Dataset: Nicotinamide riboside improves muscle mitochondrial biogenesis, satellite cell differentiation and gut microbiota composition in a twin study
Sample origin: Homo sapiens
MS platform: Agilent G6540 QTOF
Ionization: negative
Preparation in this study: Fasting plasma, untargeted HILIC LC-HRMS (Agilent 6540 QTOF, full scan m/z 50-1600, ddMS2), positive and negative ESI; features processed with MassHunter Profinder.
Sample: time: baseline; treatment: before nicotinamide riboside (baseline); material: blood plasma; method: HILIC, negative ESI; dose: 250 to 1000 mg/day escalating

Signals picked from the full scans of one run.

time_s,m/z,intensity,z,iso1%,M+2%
472,406.992,9.6e2,-,-,-
472,518.993,9.2e2,-,-,-
472,372.997,9.3e2,-,-,-
473,324.990,9.6e2,-,-,-
474,374.990,1.1e3,-,-,-
474,334.995,9.0e2,-,-,-
474,436.987,8.6e2,-,-,-
475,244.987,1.2e3,-,-,-
476,336.860,1.2e3,-,-,-
476,296.998,1.0e3,-,-,-
476,653.000,8.3e2,-,-,-
477,268.987,1.3e3,-,-,-
477,484.992,9.6e2,-,-,-
477,466.997,8.4e2,-,-,-
477,646.990,8.2e2,-,-,-
477,378.997,9.2e2,-,-,-
477,302.989,8.2e2,-,-,-
478,582.999,8.6e2,-,-,-
478,292.987,8.4e2,-,-,-
478,338.996,8.3e2,-,-,-
479,194.989,1.2e3,-,-,-
479,602.995,8.4e2,-,-,-
479,460.988,8.3e2,-,-,-
480,538.998,8.7e2,-,-,-
480,494.986,8.5e2,-,-,-
480,382.994,8.5e2,-,-,-
480,318.993,9.8e2,-,-,-
480,306.998,9.3e2,-,-,-
480,400.995,8.6e2,-,-,-
480,392.993,8.2e2,-,-,-
481,552.997,9.2e2,-,-,-
482,432.995,9.3e2,-,-,-
482,482.998,8.8e2,-,-,-
482,314.992,8.2e2,-,-,-
482,434.994,9.1e2,-,-,-
482,228.991,8.3e2,-,-,-
483,350.990,1.1e3,-,-,-
483,473.000,9.0e2,-,-,-
483,504.999,8.4e2,-,-,-
483,548.999,8.3e2,-,-,-
483,422.995,8.7e2,-,-,-
483,370.995,8.5e2,-,-,-
483,410.995,8.2e2,-,-,-
484,503.001,1.0e3,-,-,-
484,458.991,9.2e2,-,-,-
486,294.984,8.2e2,-,-,-
486,564.830,9.1e2,-,-,-
487,668.788,9.5e2,-,-,-
488,276.991,1.1e3,-,-,-
488,400.994,8.4e2,-,-,-
489,318.986,1.0e3,-,-,-
490,550.995,9.3e2,-,-,-
493,488.995,8.7e2,-,-,-
493,522.998,9.0e2,-,-,-
493,406.996,8.2e2,-,-,-
495,508.993,9.5e2,-,-,-
496,344.988,9.1e2,-,-,-
496,386.991,8.2e2,-,-,-
497,467.000,8.3e2,-,-,-
497,374.992,1.1e3,-,-,-
498,244.988,1.2e3,-,-,-
498,458.995,9.6e2,-,-,-
498,472.999,8.5e2,-,-,-
499,294.987,8.9e2,-,-,-
499,388.998,8.8e2,-,-,-
500,356.993,1.1e3,-,-,-
500,396.997,8.2e2,-,-,-
500,300.994,9.5e2,-,-,-
502,218.990,9.9e2,-,-,-
502,547.004,8.8e2,-,-,-
504,350.998,1.0e3,-,-,-
504,296.998,9.5e2,-,-,-
504,314.990,9.7e2,-,-,-
505,256.987,9.3e2,-,-,-
505,506.993,8.8e2,-,-,-
505,500.995,8.7e2,-,-,-
506,553.001,8.7e2,-,-,-
507,338.994,8.9e2,-,-,-
507,470.993,9.0e2,-,-,-
508,426.999,8.7e2,-,-,-
510,338.991,9.7e2,-,-,-
510,290.991,8.2e2,-,-,-
510,312.994,1.1e3,-,-,-
510,268.988,1.0e3,-,-,-
510,490.994,8.7e2,-,-,-
510,667.005,8.4e2,-,-,-
511,456.995,1.0e3,-,-,-
511,484.999,9.1e2,-,-,-
511,400.989,8.7e2,-,-,-
512,573.001,9.6e2,-,-,-
512,773.007,9.1e2,-,-,-
512,406.997,9.1e2,-,-,-
513,408.993,1.0e3,-,-,-
513,543.000,9.7e2,-,-,-
514,226.994,9.1e2,-,-,-
514,486.992,9.1e2,-,-,-
515,440.998,1.1e3,-,-,-
515,468.992,8.2e2,-,-,-
515,356.996,1.2e3,-,-,-
516,294.985,9.3e2,-,-,-
516,422.998,8.7e2,-,-,-
516,424.995,8.6e2,-,-,-
517,318.985,9.4e2,-,-,-
517,396.992,8.4e2,-,-,-
518,498.998,9.6e2,-,-,-
518,382.995,9.9e2,-,-,-
518,302.991,8.3e2,-,-,-
519,314.990,9.7e2,-,-,-
519,562.998,8.2e2,-,-,-
519,408.998,8.2e2,-,-,-
521,515.001,9.2e2,-,-,-
521,502.992,8.2e2,-,-,-
522,326.990,1.2e3,-,-,-
522,488.995,8.9e2,-,-,-
522,402.999,8.7e2,-,-,-
522,490.995,8.5e2,-,-,-
522,616.998,8.4e2,-,-,-
522,432.998,8.4e2,-,-,-
523,465.002,1.2e3,-,-,-
523,268.993,8.3e2,-,-,-
524,406.991,8.7e2,-,-,-
524,318.984,9.9e2,-,-,-
524,522.997,9.7e2,-,-,-
525,470.995,9.1e2,-,-,-
526,632.999,1.1e3,-,-,-
526,434.993,8.6e2,-,-,-
526,314.988,1.1e3,-,-,-
526,432.994,9.1e2,-,-,-
527,338.992,9.1e2,-,-,-
527,681.002,8.6e2,-,-,-
528,346.995,9.6e2,-,-,-
528,323.000,8.3e2,-,-,-
529,590.997,8.7e2,-,-,-
529,350.993,1.2e3,-,-,-
529,486.992,8.9e2,-,-,-
530,663.002,9.0e2,-,-,-
530,368.988,9.0e2,-,-,-
530,258.999,8.6e2,-,-,-
530,637.006,8.6e2,-,-,-
530,518.998,8.3e2,-,-,-
531,482.995,1.1e3,-,-,-
531,532.996,8.4e2,-,-,-
531,418.997,8.2e2,-,-,-
532,468.992,8.8e2,-,-,-
532,134.865,1.1e3,-,-,-
532,440.994,8.3e2,-,-,-
533,356.990,8.3e2,-,-,-
533,573.002,8.2e2,-,-,-
533,594.996,8.2e2,-,-,-
533,324.992,1.2e3,-,-,-
533,250.996,8.5e2,-,-,-
534,490.996,9.9e2,-,-,-
534,294.990,9.2e2,-,-,-
534,344.993,8.5e2,-,-,-
535,554.999,9.3e2,-,-,-
535,548.999,8.5e2,-,-,-
535,322.993,8.3e2,-,-,-
535,504.998,9.2e2,-,-,-
535,436.995,9.1e2,-,-,-
535,454.993,8.8e2,-,-,-
537,314.991,9.0e2,-,-,-
537,485.001,9.0e2,-,-,-
537,355.001,8.9e2,-,-,-
537,530.998,8.5e2,-,-,-
537,262.995,8.3e2,-,-,-
538,344.984,1.2e3,-,-,-
538,572.993,8.5e2,-,-,-
540,356.991,8.7e2,-,-,-
540,502.994,8.8e2,-,-,-
541,450.985,9.6e2,-,-,-
541,358.996,1.1e3,-,-,-
541,428.997,1.0e3,-,-,-
541,370.995,8.8e2,-,-,-
541,500.993,8.2e2,-,-,-
542,470.997,8.4e2,-,-,-
543,388.997,1.1e3,-,-,-
543,472.999,9.8e2,-,-,-
543,600.991,8.3e2,-,-,-
544,300.992,9.7e2,-,-,-
544,294.984,9.8e2,-,-,-
544,226.994,9.2e2,-,-,-
544,560.994,8.6e2,-,-,-
544,206.989,8.2e2,-,-,-
545,276.993,1.1e3,-,-,-
545,374.992,1.1e3,-,-,-
545,318.984,9.3e2,-,-,-
546,616.998,9.2e2,-,-,-
546,547.001,8.7e2,-,-,-
546,771.007,8.4e2,-,-,-
546,451.001,8.6e2,-,-,-
546,597.000,8.5e2,-,-,-
547,584.995,8.2e2,-,-,-
548,523.000,1.0e3,-,-,-
548,296.998,1.0e3,-,-,-
548,358.994,8.6e2,-,-,-
548,699.005,8.3e2,-,-,-
548,641.002,8.8e2,-,-,-
548,518.998,8.7e2,-,-,-
549,356.996,1.2e3,-,-,-
549,613.001,9.2e2,-,-,-
